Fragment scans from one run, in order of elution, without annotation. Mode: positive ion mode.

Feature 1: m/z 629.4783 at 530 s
MAJOR | 269.250	273.189	301.220	311.255	339.285	375.258	611.469	612.478	629.479
MINOR | 109.105	135.083	137.130	155.106	274.194	302.221	319.221	340.295	613.478

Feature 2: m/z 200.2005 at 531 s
MAJOR | 200.199
MINOR | 125.059	181.162

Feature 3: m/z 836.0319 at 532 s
MAJOR | 95.087	142.093	164.983	175.124	203.125	255.240	259.129	262.226	563.968	583.972	591.503	675.980	807.998	836.035
MINOR | 233.177	431.937	676.967	834.058

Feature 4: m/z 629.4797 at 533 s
MAJOR | 147.118	245.196	271.180	273.189	273.224	281.246	301.221	302.222	311.257	375.259	376.260	377.259	611.469	612.483	629.476
MINOR | 173.153	303.220	341.301

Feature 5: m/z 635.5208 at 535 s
MAJOR | 157.117	169.128	281.244	311.271	635.525
MINOR | 114.089	118.095	151.072	152.117	159.138	167.103	171.137	179.147	211.135	291.222	407.288	603.470	633.438

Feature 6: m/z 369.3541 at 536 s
MAJOR | 83.085	109.103	129.051	172.166	203.184	255.121	257.223	267.006	305.122	305.245	309.313	332.341	333.214	350.359	355.070	361.725	367.275	367.372

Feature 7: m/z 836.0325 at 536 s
MAJOR | 241.226	247.924	281.258	371.250	543.951	675.987	807.999	833.590	836.036
MINOR | 147.096	173.151	264.121	265.218	280.245	283.254	379.246	441.963	461.293

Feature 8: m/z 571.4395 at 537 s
MAJOR | 219.208	255.234	273.190	281.246	282.251	317.213	571.438
MINOR | 91.053	95.045	177.117	204.130	221.216	245.194	247.202	253.214	280.264	319.213	325.269

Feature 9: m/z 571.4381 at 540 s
MAJOR | 253.215	273.188	274.194	281.247	282.248	289.183	309.276	315.196	317.212	318.219	571.436
MINOR | 98.066	191.179	203.123	220.220	233.168	283.249	319.200

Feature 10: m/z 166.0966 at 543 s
MAJOR | 131.091	148.087

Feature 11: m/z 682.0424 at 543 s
MAJOR | 87.040	99.077	115.078	117.090	175.128	227.138	233.175	234.183	241.217	255.924	291.215	367.249	597.952	599.950	679.551	679.592	680.538	682.037

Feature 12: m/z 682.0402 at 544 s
MAJOR | 117.092	139.075	149.057	157.120	161.129	225.941	233.175	243.919	264.271	291.215	350.260	389.939	465.921	597.954	598.954	599.949	639.999	661.669

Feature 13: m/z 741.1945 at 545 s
MAJOR | 117.092	167.056	239.096	281.054	299.061	300.060	355.066	359.030	360.029	415.030	429.087	430.093	503.110	504.104	505.110
MINOR | 326.962	344.978	345.983

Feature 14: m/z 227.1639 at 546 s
MAJOR | 85.026	111.078	113.062	123.124	127.107	149.131	151.118	167.151	180.019	181.073	181.119	209.151	210.154
MINOR | 151.173	208.140

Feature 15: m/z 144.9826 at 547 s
MAJOR | 88.073	121.967	144.986

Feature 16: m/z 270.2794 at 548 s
MAJOR | 85.107	101.059	123.040	205.187	214.163	215.086	224.204	233.157	251.205	253.105	253.190
MINOR | 153.057

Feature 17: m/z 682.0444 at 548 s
MAJOR | 117.091	157.122	175.133	207.208	233.173	246.121	305.219	307.258	309.279	349.258	597.945	598.948	599.941	639.995	660.668	679.510	679.560	682.047

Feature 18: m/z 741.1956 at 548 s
MAJOR | 80.046	141.089	225.043	233.171	239.092	281.050	291.219	299.063	300.058	334.139	344.976	355.070	359.037	409.198	429.085	503.110	737.567	738.579

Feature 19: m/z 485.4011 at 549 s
MAJOR | 99.045	107.085	181.113	271.173	482.538	485.405
MINOR | 149.122	151.109	189.163	208.216	225.184	243.144	257.196	272.176	289.181	405.356	429.289	467.305

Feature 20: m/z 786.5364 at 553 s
MAJOR | 124.087	133.084	141.093	307.260	309.279	327.083	383.138	439.203	495.262	496.272	551.326	552.326	607.388	608.374	663.453	664.460	782.639
MINOR | 203.123

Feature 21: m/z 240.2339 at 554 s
MAJOR | 121.099	123.085	163.111	181.125	183.101	204.169	209.051	221.157	222.123	223.128	224.056	240.234
MINOR | 127.077

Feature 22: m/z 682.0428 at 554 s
MAJOR | 88.038	175.131	198.093	209.153	233.179	241.903	356.904	437.207	495.262	597.949	598.958	607.400	639.985	661.667	663.452	664.461	665.442	679.549

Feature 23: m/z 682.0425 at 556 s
MAJOR | 175.136	233.174	251.047	264.265	265.271	307.285	351.362	439.209	597.948	599.947	600.947	601.476	640.002	661.718	664.462	679.542	679.585	682.040

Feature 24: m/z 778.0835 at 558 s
MAJOR | 693.992	694.985	736.037	778.084
MINOR | 87.046	114.098	175.133	227.201	297.936	409.946	429.954	449.957	541.988	561.968	579.969	663.457	665.455	737.040

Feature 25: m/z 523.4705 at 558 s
MAJOR | 95.086	109.100	123.082	125.070	175.105	193.125	197.192	224.212	239.241	255.233	269.252	282.279	286.264	313.234	505.481	506.516	521.445	523.478

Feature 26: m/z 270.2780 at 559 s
MAJOR | 93.072	123.080	127.108	136.128	137.093	169.126	195.105	209.164	211.190	215.178	225.154	251.166	252.202

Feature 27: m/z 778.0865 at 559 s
MAJOR | 227.203	449.960	561.969	693.993	694.994	736.042	778.087
MINOR | 117.097	175.137	225.928	245.944	269.246	355.956	429.958	541.970	579.971	581.976	737.039

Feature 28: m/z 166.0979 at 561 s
MAJOR | 84.042	149.097	166.095

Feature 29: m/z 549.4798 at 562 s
MAJOR | 82.069	97.099	123.080	124.121	233.185	237.225	253.099	262.251	279.243	281.305	282.280	283.285	294.284	296.299	300.307	308.294	314.303	326.301

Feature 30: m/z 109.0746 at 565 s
MAJOR | 109.075	109.099

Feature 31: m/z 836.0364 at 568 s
MAJOR | 161.138	179.113	203.127	233.179	245.937	255.227	269.243	281.252	282.244	297.928	309.281	429.296	448.373	563.966	675.980	808.004	809.016	836.024

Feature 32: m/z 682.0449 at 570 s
MAJOR | 173.157	175.136	231.199	251.939	259.917	261.906	278.286	291.221	313.903	353.907	597.941	599.948	601.470	603.375	639.994	679.535	679.599	682.052

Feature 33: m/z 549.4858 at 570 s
MAJOR | 240.137	296.263	296.292	301.293	314.300	549.488
MINOR | 87.047	111.113	123.116	125.094	137.132	234.178	281.235	282.282	300.295	301.171	324.287	329.324

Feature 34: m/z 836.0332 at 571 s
MAJOR | 101.059	176.137	181.116	215.970	227.202	233.182	270.254	281.242	309.272	313.277	329.091	358.935	451.959	503.320	563.968	565.950	807.999	836.032

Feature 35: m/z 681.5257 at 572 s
MAJOR | 124.084	175.138	182.975	203.124	213.119	236.229	255.231	259.908	373.908	465.919	597.944	599.945	639.994	681.529
MINOR | 173.136	246.175	251.948	273.182

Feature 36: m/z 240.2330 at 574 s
MAJOR | 133.080	223.172	240.229
MINOR | 107.085	139.106	185.135	200.203

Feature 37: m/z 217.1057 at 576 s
MAJOR | 174.147	177.046	190.110	217.104

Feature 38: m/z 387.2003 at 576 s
MAJOR | 108.085	167.057	209.126	221.130	245.191	283.157	289.180	291.165	303.302	310.247	369.226	385.266	387.198
MINOR | 93.068	155.107	297.076	343.726	367.327

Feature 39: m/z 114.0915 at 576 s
MAJOR | 113.073	114.033	114.092

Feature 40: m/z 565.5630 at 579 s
MAJOR | 281.300	282.280	283.284	299.303	309.323	310.314	311.320	327.338	565.558
MINOR | 81.070	111.077	233.226	255.225	295.281	311.260	313.283	317.283	563.502

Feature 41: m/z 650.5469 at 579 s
MAJOR | 111.059	121.108	142.083	160.095	239.143	334.274	354.317	402.331	650.551
MINOR | 87.041	163.148	225.050	251.260	339.291	366.226	394.431	433.376	451.363

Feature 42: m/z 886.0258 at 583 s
MAJOR | 191.101	203.128	221.143	247.004	299.924	353.916	408.292	432.935	462.008	487.948	518.389	576.937	603.420	677.010	712.956	824.937	843.980	844.978

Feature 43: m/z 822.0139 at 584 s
MAJOR | 215.171	258.979	261.176	261.259	267.232	287.271	333.943	411.387	453.955	465.963	466.968	535.404	555.988	557.986	578.011	689.999	784.649	822.017

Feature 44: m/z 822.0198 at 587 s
MAJOR | 111.118	224.178	270.976	285.009	313.280	353.949	399.315	443.994	452.941	505.105	577.966	822.014
MINOR | 281.244	505.479	534.394	594.993	599.557	670.010

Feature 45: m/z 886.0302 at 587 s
MAJOR | 843.979	844.994
MINOR | 216.131	232.926	247.934	261.169	268.925	274.929	276.197	320.941	321.933	467.314	544.990	563.475	587.991	588.987	691.990	729.998

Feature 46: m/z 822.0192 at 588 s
MAJOR | 125.128	173.093	175.135	217.197	253.210	255.235	267.232	269.264	271.188	309.284	311.290	339.312	353.953	373.973	411.406	466.970	689.991	822.023

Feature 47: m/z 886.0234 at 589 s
MAJOR | 117.092	147.061	203.123	234.958	282.249	319.223	349.269	355.019	436.233	453.958	544.040	631.959	711.957	843.988	844.967	886.028
MINOR | 214.173	384.945

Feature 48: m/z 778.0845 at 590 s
MAJOR | 449.960	693.991	694.994	736.044	778.083
MINOR | 267.232	297.932	307.972	317.938	357.947	369.931	429.945	440.003	469.956	541.966	561.982	695.991	737.045

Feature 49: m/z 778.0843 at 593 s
MAJOR | 297.929	561.958	561.984	693.989	694.996	736.039	778.078
MINOR | 175.131	204.086	231.192	236.964	281.243	309.290	317.937	388.002	415.070	449.957	522.959

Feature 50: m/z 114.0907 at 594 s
MAJOR | 113.069	113.961	114.029	114.091
MINOR | 114.051

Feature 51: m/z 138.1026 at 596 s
MAJOR | 116.967	138.101
MINOR | 115.970	118.975

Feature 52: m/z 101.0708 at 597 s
MAJOR | 101.071
MINOR | 90.948

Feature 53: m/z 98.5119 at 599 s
MAJOR | 77.997	81.936	87.003	88.008	88.027	88.944	90.949	92.949	97.006
MINOR | 87.865

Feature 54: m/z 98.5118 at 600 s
MAJOR | 87.005	88.005	90.948	96.012	97.009
MINOR | 77.997

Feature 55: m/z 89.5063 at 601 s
MAJOR | 77.999	87.004
MINOR | 84.005	86.005

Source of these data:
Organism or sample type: Homo sapiens
Acquired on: maXis
Preparation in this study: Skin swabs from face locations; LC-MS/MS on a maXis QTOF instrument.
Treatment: Colgate facial cleanser
Time: day 1, 4 hours after first use
Material: facial skin swab
Data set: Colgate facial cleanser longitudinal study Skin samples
